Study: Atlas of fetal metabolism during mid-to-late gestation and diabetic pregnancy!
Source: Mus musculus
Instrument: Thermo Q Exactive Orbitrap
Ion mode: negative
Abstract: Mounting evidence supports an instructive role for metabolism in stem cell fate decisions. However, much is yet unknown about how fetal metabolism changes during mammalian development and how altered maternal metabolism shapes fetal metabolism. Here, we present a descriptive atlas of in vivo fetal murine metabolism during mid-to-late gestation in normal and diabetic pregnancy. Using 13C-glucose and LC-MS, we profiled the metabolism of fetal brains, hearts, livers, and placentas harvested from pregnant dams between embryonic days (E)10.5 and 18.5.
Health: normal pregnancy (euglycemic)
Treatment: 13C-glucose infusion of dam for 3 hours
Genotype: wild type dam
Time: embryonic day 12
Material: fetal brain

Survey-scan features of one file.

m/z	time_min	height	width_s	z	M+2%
299.060	6.46	4.1e4	19	-	-
331.051	6.46	3.6e4	16	-	-
292.066	6.46	3.4e4	57	-	-
301.076	6.46	3.0e4	13	-	-
252.053	6.46	2.5e4	23	-	-
293.067	6.46	1.9e4	13	-	-
80.915	6.52	2.0e5	32	-	-
78.917	6.52	1.6e5	32	-	-
135.012	6.52	1.4e5	32	-	-
192.987	6.52	1.4e5	20	-	-
216.952	6.52	1.4e5	16	-	-
214.954	6.52	1.3e5	20	-	-
205.036	6.52	7.2e4	20	-	-
308.993	6.52	7.0e4	26	-	-
411.080	6.52	6.5e4	23	-	-
316.979	6.52	5.9e4	23	-	-
135.040	6.52	5.8e4	29	-	-
254.032	6.52	5.5e4	16	-	-
135.005	6.52	5.5e4	29	-	-
335.040	6.52	5.4e4	16	-	-
359.046	6.52	5.2e4	20	-	-
194.984	6.52	4.5e4	16	-	-
200.055	6.52	4.5e4	29	-	-
307.065	6.52	3.7e4	20	-	-
303.000	6.52	2.4e4	16	-	-
325.039	6.52	2.0e4	35	-	-
248.944	6.52	2.0e4	13	-	-
270.944	6.58	2.4e5	29	-	-
92.926	6.58	2.2e5	19	-	-
174.039	6.58	2.1e5	35	-	-
164.834	6.58	1.8e5	19	-	-
94.923	6.58	1.7e5	19	-	-
305.043	6.58	1.7e5	26	1	-
316.002	6.58	1.4e5	19	-	-
318.000	6.58	1.3e5	19	-	-
132.866	6.58	8.3e4	38	-	-
334.990	6.58	8.3e4	19	-	-
260.979	6.58	7.6e4	19	-	-
258.981	6.58	7.6e4	19	-	-
196.063	6.58	7.5e4	29	-	-
282.118	6.58	6.6e4	26	-	-
96.978	6.58	6.5e4	19	-	-
182.936	6.58	5.7e4	60	-	-
96.971	6.58	5.2e4	19	-	-
135.018	6.58	4.9e4	35	-	-
134.863	6.58	4.9e4	35	-	-
218.041	6.58	4.6e4	32	-	-
298.022	6.58	4.2e4	29	-	-
218.939	6.58	4.1e4	22	-	-
96.920	6.58	3.5e4	16	-	-
342.072	6.58	3.3e4	19	-	-
159.541	6.58	3.2e4	16	-	-
138.874	6.58	3.2e4	13	-	-
238.006	6.58	3.2e4	20	-	-
220.936	6.58	3.0e4	13	-	-
158.845	6.58	3.0e4	13	-	-
428.102	6.58	2.7e4	16	-	-
211.082	6.58	2.7e4	23	-	-
136.876	6.58	2.7e4	16	-	-
189.002	6.63	1.9e5	26	-	-
304.014	6.63	8.6e4	22	-	-
221.051	6.63	7.6e4	35	-	-
252.882	6.63	7.1e4	22	-	-
330.917	6.63	7.0e4	13	-	-
96.957	6.63	6.5e4	32	-	-
306.011	6.63	6.2e4	22	-	-
139.983	6.63	5.7e4	29	-	-
312.907	6.63	5.4e4	16	-	-
152.882	6.63	5.2e4	19	-	-
130.955	6.63	4.4e4	13	-	-
150.885	6.63	4.4e4	16	-	-
170.832	6.63	4.1e4	25	-	-
347.101	6.63	4.1e4	16	-	-
273.100	6.63	3.4e4	16	-	-
203.054	6.63	2.8e4	26	-	-
74.960	6.63	2.6e4	22	-	-
363.969	6.63	2.2e4	13	-	-
272.942	6.68	2.3e5	29	-	-
133.050	6.68	1.3e5	236	-	-
262.994	6.68	1.2e5	16	-	-
253.102	6.68	1.0e5	22	1	-
256.112	6.68	1.0e5	22	-	-
572.076	6.68	9.7e4	22	-	-
325.093	6.68	8.6e4	19	-	-
254.881	6.68	7.9e4	22	-	-
286.068	6.68	7.0e4	19	-	-
252.098	6.68	6.9e4	19	-	-
332.073	6.68	6.0e4	19	-	-
317.107	6.68	5.2e4	19	-	-
96.971	6.68	5.1e4	19	-	-
358.124	6.68	3.7e4	35	-	-
168.834	6.68	3.3e4	22	-	-
287.072	6.68	2.8e4	13	-	-
348.085	6.68	2.6e4	13	-	-
417.177	6.68	2.6e4	19	-	-
259.058	6.68	2.5e4	16	-	-
289.068	6.68	2.4e4	16	-	-
201.015	6.68	2.2e4	19	-	-
288.991	6.68	2.1e4	19	-	-
324.096	6.68	2.1e4	13	-	-
161.007	6.73	2.1e5	32	-	-
299.991	6.73	2.0e5	19	-	-
223.067	6.73	1.6e5	19	-	-
144.005	6.73	1.4e5	29	-	-
260.996	6.73	1.2e5	16	-	-
290.087	6.73	1.1e5	19	-	-
251.095	6.73	9.3e4	22	-	-
286.122	6.73	9.0e4	22	-	-
214.995	6.73	9.0e4	32	-	-
210.981	6.73	8.8e4	38	-	-
326.063	6.73	8.7e4	19	-	-
301.988	6.73	8.6e4	16	-	-
286.910	6.73	8.5e4	22	-	-
176.055	6.73	8.1e4	22	-	-
383.044	6.73	7.5e4	29	-	-
346.005	6.73	7.4e4	19	-	-
228.026	6.73	6.8e4	19	-	-
225.064	6.73	6.4e4	19	-	-
418.110	6.73	5.7e4	22	-	-
220.057	6.73	5.2e4	16	-	-
294.992	6.73	4.7e4	32	-	-
180.989	6.73	4.7e4	29	-	-
262.073	6.73	3.7e4	16	-	-
224.011	6.73	3.5e4	29	-	-
185.011	6.73	3.4e4	16	-	-
132.065	6.73	3.2e4	13	-	-
289.078	6.73	3.2e4	13	-	-
290.989	6.73	3.1e4	16	-	-
160.060	6.73	3.1e4	19	-	-
283.112	6.73	3.0e4	13	-	-
269.014	6.73	2.8e4	19	-	-
285.044	6.73	2.7e4	13	-	-
423.983	6.73	2.6e4	13	-	-
364.983	6.73	2.4e4	16	-	-
136.861	6.73	2.3e4	29	-	-
210.032	6.73	2.3e4	22	-	-
219.060	6.73	2.2e4	13	-	-
210.930	6.79	2.1e5	25	-	-
176.008	6.79	2.0e5	13	-	-
170.995	6.79	1.5e5	32	-	-
189.086	6.79	1.3e5	19	-	-
206.029	6.79	9.1e4	104	-	-
201.800	6.79	9.0e4	22	-	-
216.049	6.79	8.4e4	25	-	-
321.047	6.79	6.9e4	19	-	-
247.039	6.79	6.8e4	25	-	-
339.072	6.79	6.6e4	19	-	-
263.087	6.79	6.2e4	19	-	-
178.005	6.79	6.1e4	13	-	-
187.090	6.79	4.9e4	25	-	-
209.932	6.79	4.6e4	22	-	-
193.814	6.79	3.9e4	22	-	-
216.029	6.79	3.6e4	19	-	-
244.021	6.79	3.5e4	25	-	-
288.907	6.79	3.0e4	22	-	-
177.843	6.79	2.8e4	29	-	-
249.055	6.79	2.8e4	26	-	-
318.011	6.79	2.8e4	12	-	-
357.065	6.79	2.6e4	29	-	-
202.082	6.79	2.1e4	13	-	-
245.005	6.79	2.1e4	29	-	-
94.991	6.79	2.1e4	51	-	-
378.095	6.79	2.0e4	16	-	-
139.005	6.79	2.0e4	29	-	-
232.923	6.79	1.9e4	19	-	-
214.070	6.79	1.9e4	16	-	-
193.012	6.84	1.5e5	16	-	-
385.114	6.84	1.5e5	16	-	-
195.057	6.84	9.3e4	16	-	-
253.008	6.84	6.9e4	13	-	-
369.014	6.84	6.7e4	16	-	-
395.010	6.84	6.7e4	16	-	-
74.023	6.84	6.2e4	25	-	-
319.002	6.84	6.0e4	16	-	-
72.007	6.84	5.9e4	25	-	-
195.009	6.84	5.7e4	16	-	-
320.999	6.84	5.5e4	16	-	-
300.128	6.84	5.3e4	12	-	-
377.128	6.84	5.1e4	12	-	-
198.060	6.84	5.0e4	19	-	-
331.070	6.84	4.9e4	19	-	-
182.021	6.84	4.6e4	19	-	-
274.176	6.84	4.5e4	16	-	-
195.031	6.84	3.9e4	22	-	-
143.555	6.84	3.7e4	19	-	-
189.075	6.84	3.6e4	35	-	-
179.018	6.84	3.4e4	25	-	-
114.029	6.84	3.2e4	12	-	-
247.047	6.84	3.2e4	41	-	-
344.108	6.84	2.8e4	12	-	-
218.056	6.84	2.4e4	12	-	-
181.964	6.89	2.2e5	13	-	-
381.070	6.89	2.0e5	22	-	-
299.023	6.89	1.9e5	22	-	-
399.093	6.89	1.9e5	16	-	-
377.000	6.89	1.1e5	16	-	-
201.069	6.89	8.0e4	19	-	-
322.093	6.89	7.9e4	19	-	-
177.039	6.89	7.3e4	19	-	-
310.076	6.89	7.2e4	19	-	-
